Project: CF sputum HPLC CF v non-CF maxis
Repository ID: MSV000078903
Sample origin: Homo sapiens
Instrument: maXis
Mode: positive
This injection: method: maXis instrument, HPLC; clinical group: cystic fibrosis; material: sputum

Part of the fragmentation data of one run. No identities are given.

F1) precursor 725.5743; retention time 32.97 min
723.445|0.10,
668.494|0.10,
667.481|0.28,
666.480|0.29,
543.500|0.11,
542.496|0.62,
524.273|0.20,
364.261|0.44,
363.278|0.20,
362.277|0.45,
361.766|0.09,
361.274|1.00,
339.287|0.11,
279.263|0.11,
203.183|0.25,
187.151|0.12,
184.073|0.33,
163.152|0.09,
157.105|0.09,
155.016|0.09,
145.101|0.10,
139.136|0.09

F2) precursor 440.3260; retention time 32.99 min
438.299|0.10,
380.388|0.10,
364.259|0.07,
308.786|0.09,
297.286|0.07,
286.310|0.07,
284.296|0.36,
267.285|0.31,
266.284|1.00,
245.265|0.16,
244.262|0.25,
241.216|0.48,
240.904|0.08,
227.254|0.16,
227.197|0.07,
226.253|0.47,
217.797|0.09,
173.022|0.13,
155.012|0.21,
142.023|0.10,
124.936|0.09,
123.116|0.09

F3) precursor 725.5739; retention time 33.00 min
668.490|0.09,
667.491|0.24,
666.481|0.37,
543.500|0.12,
542.491|0.24,
524.275|0.10,
365.260|0.15,
364.263|0.11,
363.284|0.13,
362.273|0.33,
361.272|1.00,
287.243|0.11,
280.270|0.09,
279.266|0.14,
269.225|0.13,
203.179|0.15,
184.071|0.16,
163.110|0.09,
148.119|0.09,
146.986|0.11,
121.101|0.15,
109.099|0.15

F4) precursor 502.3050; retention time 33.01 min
461.252|0.10,
460.251|0.37,
459.247|1.00,
446.271|0.20,
445.268|0.98,
441.238|0.21,
379.282|0.09,
361.272|0.14,
342.289|0.04,
340.293|0.17,
339.289|0.74,
321.146|0.07,
238.912|0.04,
195.003|0.23,
176.992|0.06,
164.007|0.16,
149.132|0.06,
146.984|0.07,
135.118|0.06,
120.966|0.24,
119.088|0.04,
104.107|0.29

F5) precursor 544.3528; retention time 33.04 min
487.265|0.10,
486.265|0.60,
485.264|1.00,
460.244|0.13,
459.248|0.07,
344.315|0.06,
341.300|0.08,
340.291|0.06,
339.292|0.30,
297.125|0.06,
276.989|0.06,
271.985|0.07,
265.250|0.07,
240.062|0.06,
233.085|0.06,
228.945|0.08,
225.045|0.06,
223.093|0.06,
209.001|0.07,
146.983|0.48,
108.028|0.07,
104.107|0.96

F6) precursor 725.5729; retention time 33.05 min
667.484|0.23,
666.489|0.38,
587.528|0.14,
543.493|0.12,
542.492|0.23,
365.263|0.19,
364.259|0.34,
362.279|0.79,
361.272|1.00,
337.271|0.15,
279.267|0.12,
269.229|0.13,
245.225|0.11,
203.182|0.22,
197.135|0.11,
185.134|0.13,
184.077|0.14,
158.962|0.15,
146.981|0.15,
129.056|0.15,
121.102|0.20,
95.083|0.12

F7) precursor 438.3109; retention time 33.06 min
380.391|0.05,
364.259|0.14,
321.145|0.14,
285.294|0.09,
284.292|0.22,
268.289|0.07,
267.288|0.42,
266.284|1.00,
244.266|0.11,
242.221|0.11,
241.215|0.32,
227.255|0.08,
226.252|0.35,
221.053|0.08,
173.025|0.09,
155.010|0.10,
146.980|0.07,
142.028|0.06,
116.078|0.05,
111.119|0.06,
109.104|0.05,
98.984|0.15

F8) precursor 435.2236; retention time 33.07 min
433.252|0.05,
364.258|0.05,
323.167|0.07,
322.141|0.13,
321.141|0.41,
285.305|0.05,
284.292|0.32,
271.975|0.05,
267.290|0.10,
266.326|0.06,
266.284|1.00,
226.955|0.09,
221.054|0.25,
203.044|0.18,
184.068|0.05,
155.075|0.06,
155.012|0.14,
146.981|0.18,
120.968|0.07,
115.075|0.21,
98.097|0.05,
95.914|0.05

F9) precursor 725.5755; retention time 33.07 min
668.486|0.09,
667.483|0.17,
666.489|0.24,
543.502|0.10,
542.494|0.29,
524.275|0.13,
452.163|0.09,
438.306|0.11,
365.259|0.09,
364.259|0.31,
362.276|0.29,
361.273|1.00,
280.272|0.09,
279.264|0.29,
269.226|0.11,
203.186|0.16,
184.072|0.36,
147.116|0.12,
145.102|0.10,
121.100|0.17,
109.101|0.10,
105.071|0.11

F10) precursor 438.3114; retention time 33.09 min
364.257|0.05,
322.147|0.04,
321.143|0.03,
286.304|0.03,
285.295|0.06,
284.294|0.19,
268.292|0.03,
267.286|0.30,
266.284|1.00,
258.018|0.03,
244.266|0.06,
242.210|0.04,
241.218|0.16,
227.262|0.04,
226.253|0.23,
222.062|0.04,
221.055|0.04,
203.041|0.03,
155.011|0.10,
146.980|0.04,
142.024|0.04,
98.984|0.08

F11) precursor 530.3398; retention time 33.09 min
390.309|0.26,
389.304|1.00,
358.310|0.11,
340.296|0.08,
339.291|0.22,
201.162|0.07,
195.004|0.27,
189.165|0.07,
176.991|0.12,
175.112|0.08,
165.127|0.09,
149.132|0.09,
149.098|0.08,
137.097|0.11,
133.102|0.10,
131.085|0.09,
123.117|0.08,
121.103|0.15,
119.085|0.09,
109.102|0.09,
107.086|0.13,
95.086|0.07

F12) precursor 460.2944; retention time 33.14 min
420.258|0.36,
419.255|1.00,
418.235|0.12,
417.235|0.74,
403.035|0.08,
401.246|0.15,
399.223|0.10,
356.255|0.09,
340.280|0.09,
339.291|0.27,
338.272|0.13,
337.276|0.23,
303.713|0.08,
266.284|0.11,
239.127|0.08,
195.002|0.31,
177.159|0.08,
176.993|0.83,
145.997|0.30,
135.078|0.08,
120.966|0.26,
117.090|0.09

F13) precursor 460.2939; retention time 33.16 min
420.256|0.20,
419.313|0.06,
419.255|1.00,
418.237|0.21,
417.238|0.68,
340.320|0.07,
339.288|0.36,
338.263|0.11,
337.279|0.10,
329.251|0.08,
319.254|0.06,
272.002|0.06,
251.065|0.07,
195.005|0.21,
176.993|0.89,
164.008|0.08,
145.997|0.13,
122.926|0.08,
120.965|0.17,
120.909|0.07,
96.077|0.06,
92.076|0.06

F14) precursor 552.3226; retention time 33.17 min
550.366|0.11,
510.273|0.24,
509.263|0.49,
484.273|0.14,
421.209|0.23,
413.289|0.12,
412.289|0.15,
411.287|0.21,
391.320|0.14,
390.308|0.25,
389.306|0.82,
291.111|0.10,
203.175|0.13,
195.001|0.24,
167.983|0.15,
164.008|0.81,
160.122|0.09,
145.998|0.18,
123.120|0.10,
120.967|1.00,
115.963|0.12,
104.105|0.14

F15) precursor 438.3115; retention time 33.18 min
364.257|0.06,
321.143|0.02,
285.297|0.05,
284.294|0.13,
268.289|0.04,
267.288|0.18,
266.284|1.00,
241.217|0.06,
226.254|0.07,
155.011|0.08,
146.982|0.02,
98.985|0.05

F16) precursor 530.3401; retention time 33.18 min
391.315|0.06,
390.307|0.31,
389.304|1.00,
358.310|0.06,
217.192|0.06,
195.000|0.06,
189.163|0.05,
184.072|0.05,
176.990|0.11,
176.153|0.05,
173.131|0.04,
149.132|0.07,
137.130|0.06,
137.095|0.05,
135.116|0.09,
133.102|0.10,
123.117|0.05,
122.104|0.05,
119.087|0.04,
109.100|0.06,
105.072|0.06,
95.087|0.07

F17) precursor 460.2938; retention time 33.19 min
457.318|0.05,
420.256|0.21,
419.254|0.84,
418.243|0.31,
417.236|0.68,
416.756|0.06,
401.241|0.11,
399.228|0.14,
340.286|0.08,
339.290|0.11,
338.275|0.12,
337.270|0.16,
266.281|0.05,
263.156|0.05,
195.004|0.34,
177.998|0.05,
176.992|1.00,
162.136|0.06,
147.003|0.07,
145.997|0.26,
120.966|0.32,
117.073|0.05

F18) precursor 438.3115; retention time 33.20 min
420.283|0.03,
365.267|0.03,
364.262|0.07,
321.140|0.03,
285.299|0.03,
284.296|0.22,
268.290|0.02,
267.288|0.20,
266.284|1.00,
241.216|0.03,
226.253|0.09,
155.011|0.08,
146.981|0.04,
142.026|0.04,
124.998|0.02,
115.073|0.02,
98.983|0.04

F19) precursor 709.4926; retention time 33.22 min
707.470|0.20,
504.348|0.22,
482.353|0.23,
482.258|0.30,
460.299|0.16,
440.314|0.24,
420.308|0.15,
365.124|0.15,
268.273|0.14,
230.225|0.14,
229.217|0.15,
227.965|0.19,
226.950|0.19,
211.205|0.13,
189.024|0.14,
185.076|0.42,
184.074|1.00,
147.006|0.15,
133.085|0.21,
132.070|0.16,
124.998|0.13,
104.107|0.26

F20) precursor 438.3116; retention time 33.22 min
365.260|0.03,
364.262|0.07,
285.298|0.05,
284.294|0.23,
268.291|0.03,
267.287|0.21,
266.284|1.00,
241.214|0.03,
226.254|0.08,
155.010|0.07,
146.981|0.02,
142.028|0.04,
115.074|0.03,
98.984|0.05

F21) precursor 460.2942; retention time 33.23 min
420.257|0.09,
419.251|0.52,
418.241|0.17,
417.238|0.66,
401.240|0.08,
400.226|0.05,
399.225|0.14,
339.284|0.15,
337.271|0.29,
319.267|0.05,
257.099|0.05,
221.016|0.06,
195.003|0.15,
177.997|0.08,
176.992|1.00,
154.161|0.06,
145.997|0.27,
134.963|0.05,
120.966|0.21,
119.973|0.06,
116.079|0.06,
109.101|0.06

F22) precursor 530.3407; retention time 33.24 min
441.225|0.09,
390.310|0.38,
389.304|1.00,
358.308|0.15,
339.291|0.12,
315.271|0.06,
269.031|0.09,
241.191|0.07,
203.179|0.10,
195.004|0.22,
176.991|0.17,
159.119|0.08,
135.116|0.17,
133.099|0.18,
131.087|0.10,
121.103|0.11,
119.086|0.13,
112.869|0.06,
107.087|0.12,
105.066|0.11,
104.107|0.07,
91.053|0.07

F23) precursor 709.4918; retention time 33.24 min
575.325|0.13,
524.270|0.10,
505.345|0.15,
504.343|0.30,
486.264|0.11,
445.268|0.10,
439.304|0.14,
438.300|0.15,
420.290|0.12,
400.142|0.10,
366.135|0.10,
321.138|0.09,
309.296|0.15,
266.280|0.10,
263.111|0.09,
245.268|0.11,
229.221|0.09,
186.077|0.19,
185.077|0.20,
184.073|1.00,
133.083|0.10,
104.107|0.18

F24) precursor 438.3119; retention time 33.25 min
364.260|0.05,
285.298|0.06,
284.294|0.24,
267.287|0.21,
266.284|1.00,
244.260|0.02,
241.215|0.03,
226.253|0.05,
155.010|0.08,
98.984|0.04

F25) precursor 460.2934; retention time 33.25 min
420.257|0.09,
419.254|0.32,
418.291|0.04,
418.238|0.21,
417.239|0.82,
401.241|0.06,
400.229|0.04,
399.229|0.10,
361.116|0.04,
339.291|0.06,
338.271|0.08,
337.270|0.17,
319.256|0.04,
268.019|0.04,
195.009|0.07,
177.993|0.04,
176.992|1.00,
158.983|0.10,
145.997|0.16,
120.967|0.18,
115.036|0.03,
65.931|0.04

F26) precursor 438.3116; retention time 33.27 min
364.261|0.06,
321.145|0.02,
285.297|0.05,
284.294|0.18,
268.294|0.03,
267.288|0.21,
266.284|1.00,
226.252|0.03,
155.010|0.08,
98.097|0.03

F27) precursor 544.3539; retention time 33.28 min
487.273|0.04,
486.267|0.22,
485.264|1.00,
479.214|0.04,
401.201|0.03,
340.295|0.09,
339.291|0.17,
339.184|0.04,
331.220|0.03,
279.263|0.04,
267.977|0.04,
265.253|0.04,
226.951|0.06,
208.004|0.04,
184.071|0.03,
176.994|0.04,
161.132|0.03,
157.122|0.03,
146.982|0.27,
129.099|0.03,
104.107|0.90,
98.991|0.04

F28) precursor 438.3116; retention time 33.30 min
364.261|0.06,
285.299|0.05,
284.296|0.16,
267.288|0.17,
266.284|1.00,
226.253|0.03,
155.011|0.05,
142.027|0.03

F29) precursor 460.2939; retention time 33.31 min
457.275|0.04,
419.253|0.24,
418.242|0.16,
417.238|0.66,
401.239|0.07,
400.235|0.06,
399.228|0.12,
377.273|0.04,
339.293|0.04,
337.270|0.17,
319.267|0.04,
271.159|0.04,
243.230|0.04,
219.131|0.04,
195.002|0.14,
179.003|0.08,
176.992|1.00,
164.007|0.04,
145.998|0.10,
141.129|0.05,
135.967|0.03,
120.966|0.16

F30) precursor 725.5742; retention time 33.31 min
667.490|0.23,
666.482|0.30,
542.486|0.22,
524.272|0.12,
438.303|0.09,
389.261|0.07,
364.262|0.33,
363.270|0.08,
362.276|0.34,
361.273|1.00,
330.276|0.13,
313.237|0.07,
280.277|0.09,
279.267|0.16,
269.231|0.11,
203.188|0.09,
184.072|0.13,
159.107|0.07,
155.011|0.10,
134.102|0.08,
131.083|0.12,
123.118|0.09
